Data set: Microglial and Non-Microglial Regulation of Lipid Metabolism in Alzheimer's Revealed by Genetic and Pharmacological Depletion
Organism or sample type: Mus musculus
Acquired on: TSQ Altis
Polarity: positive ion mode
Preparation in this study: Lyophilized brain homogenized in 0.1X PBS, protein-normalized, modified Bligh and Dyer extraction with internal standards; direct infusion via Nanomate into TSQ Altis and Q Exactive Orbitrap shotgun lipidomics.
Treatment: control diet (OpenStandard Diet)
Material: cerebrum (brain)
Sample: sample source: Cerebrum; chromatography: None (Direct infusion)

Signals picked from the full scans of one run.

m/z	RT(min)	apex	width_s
932.3	6.00	3.1e5	30
885.0	6.00	2.9e5	6
733.5	6.01	4.7e5	10
727.7	6.01	3.8e5	21
940.3	6.01	2.9e5	22
898.6	6.03	4.8e5	59
748.9	6.03	3.8e5	6
939.6	6.03	3.0e5	336
969.9	6.03	2.9e5	24
927.3	6.04	3.4e5	20
880.9	6.04	3.2e5	6
707.4	6.05	4.2e5	8
953.6	6.05	3.0e5	27
932.0	6.05	2.9e5	26
731.9	6.07	4.8e5	10
826.2	6.07	4.5e5	12
878.3	6.07	3.9e5	12
887.7	6.07	3.6e5	14
927.8	6.07	3.5e5	19
946.5	6.07	3.3e5	11
922.9	6.07	3.1e5	7
907.5	6.07	3.0e5	17
674.5	6.08	1.1e6	9
731.5	6.08	5.6e5	344
721.5	6.08	3.9e5	47
916.0	6.08	3.9e5	36
929.5	6.08	3.4e5	18
885.8	6.08	3.3e5	13
649.1	6.08	2.9e5	35
866.1	6.09	3.8e5	13
892.5	6.09	3.3e5	43
629.5	6.11	5.2e5	55
750.9	6.11	4.7e5	4
895.7	6.11	4.0e5	51
952.7	6.11	3.1e5	39
892.9	6.12	3.1e5	22
902.8	6.12	3.0e5	18
858.3	6.12	2.9e5	8
979.9	6.12	2.9e5	10
604.5	6.12	2.8e5	51
746.2	6.16	7.4e5	8
823.0	6.16	4.7e5	8
984.8	6.16	3.1e5	58
922.5	6.17	4.3e5	19
688.3	6.19	3.1e5	38
978.3	6.19	3.0e5	18
909.6	6.19	2.9e5	22
973.8	6.19	2.9e5	27
919.3	6.20	3.1e5	15
958.8	6.20	2.9e5	14
882.6	6.21	3.9e5	58
719.7	6.21	3.1e5	11
885.8	6.21	3.0e5	6
894.3	6.21	2.9e5	9
946.8	6.23	3.9e5	8
603.5	6.23	3.8e5	63
729.0	6.23	2.9e5	6
703.4	6.24	3.2e5	21
879.9	6.24	3.1e5	11
935.9	6.24	2.9e5	26
971.3	6.24	2.9e5	55
890.7	6.25	3.7e5	52
889.4	6.25	3.6e5	6
717.8	6.25	3.0e5	19
932.9	6.25	2.8e5	6
893.3	6.27	3.1e5	15
970.6	6.28	3.1e5	17
960.9	6.28	2.9e5	42
858.6	6.29	4.4e5	87
660.0	6.29	3.2e5	7
729.6	6.29	3.2e5	34
934.8	6.29	3.1e5	24
958.8	6.29	3.0e5	21
998.2	6.29	2.9e5	38
745.7	6.31	4.2e5	11
936.6	6.31	3.1e5	66
919.9	6.31	2.8e5	14
719.4	6.31	2.8e5	18
881.3	6.31	2.8e5	10
904.9	6.32	3.2e5	13
624.6	6.32	3.2e5	9
923.4	6.32	3.0e5	30
964.6	6.32	2.9e5	56
882.3	6.33	4.1e5	7
876.9	6.33	3.5e5	16
942.7	6.33	3.2e5	70
905.5	6.33	3.2e5	30
920.8	6.33	3.0e5	12
825.6	6.35	4.3e5	27
716.5	6.35	3.4e5	48
930.1	6.35	3.2e5	25
974.8	6.35	3.0e5	18
668.9	6.36	3.1e5	3
988.6	6.36	3.0e5	14
904.4	6.37	3.5e5	30
688.8	6.37	3.2e5	20
963.5	6.37	3.1e5	26
884.3	6.39	3.9e5	11
916.7	6.39	3.8e5	8
930.7	6.39	3.5e5	17
